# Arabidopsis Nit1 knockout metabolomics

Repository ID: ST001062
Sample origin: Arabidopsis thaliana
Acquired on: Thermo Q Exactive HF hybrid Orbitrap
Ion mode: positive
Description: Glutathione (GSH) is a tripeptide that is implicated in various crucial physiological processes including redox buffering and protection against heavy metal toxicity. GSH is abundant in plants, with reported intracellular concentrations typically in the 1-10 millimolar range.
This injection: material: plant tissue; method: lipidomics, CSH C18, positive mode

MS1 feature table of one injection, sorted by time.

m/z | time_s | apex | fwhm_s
822.5142 | 220 | 1.6e6 | 2
680.5110 | 220 | 1.4e6 | 2
827.4691 | 220 | 1.3e6 | 2
805.4878 | 220 | 9.2e5 | 2
804.5402 | 220 | 6.2e5 | 2
583.4369 | 220 | 5.7e5 | 3
790.5555 | 220 | 5.6e5 | 4
955.5926 | 220 | 4.7e5 | 3
783.4444 | 220 | 3.9e5 | 3
849.4513 | 220 | 3.9e5 | 2
829.5430 | 220 | 3.6e5 | 4
832.5256 | 221 | 3.3e6 | 2
950.6363 | 221 | 2.3e6 | 2
236.1679 | 221 | 2.1e6 | 55
776.5237 | 221 | 1.5e6 | 3
383.3999 | 221 | 1.5e6 | 3
455.3501 | 221 | 1.3e6 | 2
688.4924 | 221 | 1.1e6 | 3
794.5317 | 221 | 9.1e5 | 3
366.2643 | 221 | 8.4e5 | 17
837.4805 | 221 | 7.3e5 | 3
382.3796 | 221 | 6.8e5 | 2
476.3295 | 221 | 5.3e5 | 2
355.3686 | 221 | 5.0e5 | 2
321.3153 | 221 | 4.7e5 | 2
398.3745 | 221 | 4.5e5 | 3
479.3738 | 221 | 4.4e5 | 4
459.3029 | 221 | 4.0e5 | 2
381.2985 | 221 | 3.6e5 | 3
859.4619 | 221 | 3.4e5 | 2
276.1992 | 221 | 3.3e5 | 10
397.3469 | 221 | 3.2e5 | 3
410.7784 | 221 | 2.3e6 | 3
571.4367 | 221 | 1.6e6 | 2
848.5302 | 221 | 1.2e6 | 3
853.4855 | 221 | 8.3e5 | 3
188.0551 | 221 | 4.8e5 | 33
788.5395 | 221 | 4.7e5 | 4
771.4456 | 221 | 4.6e5 | 2
601.4256 | 221 | 3.4e5 | 3
653.4170 | 221 | 3.4e5 | 4
820.5498 | 221 | 4.0e6 | 2
957.5562 | 221 | 2.9e6 | 2
786.5728 | 221 | 2.9e6 | 2
571.4728 | 221 | 1.8e6 | 3
798.5652 | 221 | 1.6e6 | 5
850.5964 | 221 | 1.5e6 | 3
952.5993 | 221 | 1.5e6 | 2
845.5035 | 221 | 1.5e6 | 3
840.5465 | 221 | 1.5e6 | 2
796.5471 | 221 | 8.4e5 | 2
800.5801 | 221 | 8.4e5 | 4
607.4937 | 221 | 6.3e5 | 2
831.5033 | 221 | 6.1e5 | 2
425.8017 | 221 | 5.5e5 | 4
395.3678 | 221 | 5.2e5 | 3
882.5856 | 221 | 4.2e5 | 2
874.5580 | 221 | 4.2e5 | 2
129.1024 | 221 | 3.6e5 | 16
337.2743 | 221 | 3.5e5 | 2
800.5437 | 221 | 3.5e5 | 2
799.4476 | 221 | 3.3e5 | 2
589.4834 | 222 | 3.9e6 | 3
758.4989 | 222 | 2.2e6 | 4
714.5078 | 222 | 1.3e6 | 3
805.4607 | 222 | 1.3e6 | 2
569.4576 | 222 | 1.2e6 | 4
763.4539 | 222 | 8.7e5 | 4
187.0618 | 222 | 8.6e5 | 34
784.5508 | 222 | 7.3e5 | 4
782.5387 | 222 | 6.6e5 | 3
789.5096 | 222 | 6.4e5 | 3
242.1209 | 222 | 5.7e5 | 34
741.4716 | 222 | 4.8e5 | 4
769.5465 | 222 | 3.9e5 | 2
787.4996 | 223 | 1.0e6 | 3
786.5059 | 223 | 9.9e5 | 2
435.3474 | 223 | 9.3e5 | 2
793.4874 | 223 | 5.7e5 | 2
324.2173 | 223 | 2.8e6 | 17
702.2147 | 223 | 1.8e6 | 2
131.1626 | 223 | 1.2e6 | 28
940.6007 | 224 | 4.0e6 | 2
863.4963 | 224 | 2.6e6 | 2
214.0803 | 224 | 1.2e6 | 22
885.4781 | 224 | 7.6e5 | 2
474.4312 | 224 | 6.7e5 | 2
130.0653 | 224 | 5.6e5 | 2
599.4679 | 224 | 3.9e5 | 2
730.5030 | 225 | 1.3e6 | 3
160.0230 | 225 | 6.1e5 | 7
214.0337 | 225 | 3.7e5 | 6
403.3001 | 225 | 1.3e6 | 4
214.1021 | 225 | 1.3e6 | 5
214.1056 | 225 | 5.4e5 | 12
214.0309 | 225 | 3.3e5 | 4
857.5190 | 225 | 3.7e6 | 2
879.5009 | 225 | 2.5e6 | 2
533.4147 | 225 | 5.3e5 | 4
137.8537 | 225 | 4.8e5 | 4
585.4337 | 225 | 4.7e5 | 2
583.4368 | 225 | 4.5e5 | 3
901.4827 | 225 | 4.0e5 | 2
307.2424 | 225 | 3.5e5 | 2
459.3626 | 225 | 3.4e5 | 4
772.5498 | 226 | 2.9e6 | 2
409.3294 | 226 | 2.0e6 | 2
726.5082 | 226 | 1.8e6 | 3
404.3738 | 226 | 1.5e6 | 2
613.4268 | 226 | 1.2e6 | 3
387.3473 | 226 | 1.2e6 | 2
567.4206 | 226 | 1.0e6 | 4
776.5814 | 226 | 8.1e5 | 2
784.5143 | 226 | 6.7e5 | 2
816.5384 | 226 | 5.3e5 | 4
646.4450 | 226 | 5.0e5 | 3
389.1347 | 226 | 5.0e5 | 3
684.4305 | 226 | 4.5e5 | 4
285.2218 | 226 | 3.7e5 | 3
337.2741 | 226 | 4.0e6 | 2
306.2794 | 226 | 3.1e6 | 2
722.5132 | 226 | 1.4e6 | 2
785.5839 | 226 | 7.3e5 | 3
832.6071 | 226 | 7.0e5 | 3
431.3525 | 226 | 6.7e5 | 2
214.0708 | 226 | 3.6e5 | 11
214.1483 | 226 | 3.3e5 | 9
383.3677 | 227 | 2.8e6 | 2
580.4580 | 227 | 2.8e6 | 2
776.5232 | 227 | 1.6e6 | 3
757.5503 | 227 | 1.5e6 | 2
784.4851 | 227 | 7.0e5 | 2
820.5225 | 227 | 6.1e5 | 2
714.5075 | 227 | 5.5e5 | 3
595.4728 | 227 | 4.9e5 | 3
692.4870 | 227 | 4.6e5 | 2
404.7785 | 227 | 4.3e5 | 4
809.5534 | 227 | 4.2e5 | 3
842.5099 | 227 | 3.6e5 | 3
191.0705 | 227 | 3.2e5 | 6
585.4112 | 227 | 2.6e6 | 3
559.4367 | 227 | 1.5e6 | 2
506.4210 | 227 | 1.2e6 | 6
796.5500 | 227 | 7.9e5 | 2
759.4455 | 227 | 7.1e5 | 2
545.4570 | 227 | 6.9e5 | 3
1147.8362 | 227 | 4.9e5 | 2
408.7735 | 227 | 4.1e5 | 4
767.5495 | 227 | 4.0e5 | 2
345.2582 | 227 | 3.4e5 | 3
448.3790 | 227 | 3.4e5 | 2
492.4054 | 227 | 3.3e5 | 14
724.4919 | 228 | 1.2e6 | 3
729.4458 | 228 | 3.4e5 | 2
163.1330 | 228 | 1.6e6 | 13
734.4989 | 228 | 6.7e5 | 3
957.5563 | 228 | 5.8e5 | 3
258.0979 | 228 | 5.2e5 | 34
739.4568 | 228 | 3.6e5 | 2
301.1412 | 229 | 2.5e6 | 3
782.4979 | 229 | 1.2e6 | 3
722.4769 | 229 | 6.5e5 | 2
765.4696 | 229 | 6.3e5 | 2
795.5019 | 229 | 6.0e5 | 1
632.3955 | 229 | 4.3e5 | 2
441.2979 | 229 | 3.2e6 | 2
464.3739 | 229 | 3.1e6 | 3
760.5128 | 229 | 1.2e6 | 3
188.1274 | 230 | 1.3e6 | 3
884.5558 | 230 | 1.1e6 | 2
571.4725 | 230 | 9.9e5 | 3
188.1328 | 230 | 8.9e5 | 2
949.5296 | 230 | 8.6e5 | 2
813.5121 | 230 | 7.6e5 | 2
804.5397 | 230 | 7.2e5 | 3
188.3781 | 230 | 5.5e5 | 3
188.3834 | 230 | 3.7e5 | 3
463.3536 | 230 | 3.3e5 | 3
956.6306 | 230 | 7.4e5 | 2
1004.5492 | 230 | 4.0e5 | 2
233.3846 | 230 | 3.7e5 | 2
808.5562 | 231 | 1.1e6 | 2
710.4778 | 231 | 7.5e5 | 3
232.1458 | 231 | 5.6e5 | 2
589.4734 | 231 | 5.2e5 | 2
831.5599 | 231 | 3.4e5 | 1
785.4590 | 231 | 1.6e6 | 1
819.5553 | 231 | 9.4e5 | 1
144.1749 | 231 | 3.5e5 | 18
791.5406 | 232 | 3.1e6 | 5
790.5535 | 232 | 1.1e6 | 3
469.2801 | 232 | 2.1e6 | 3
475.3422 | 232 | 1.8e6 | 3
834.6127 | 232 | 1.6e6 | 3
337.2743 | 232 | 2.1e6 | 3
333.2425 | 232 | 1.9e6 | 3
461.3262 | 232 | 1.8e6 | 3
146.6109 | 232 | 1.6e6 | 3
515.3740 | 233 | 2.3e6 | 2
309.2426 | 233 | 2.3e6 | 3
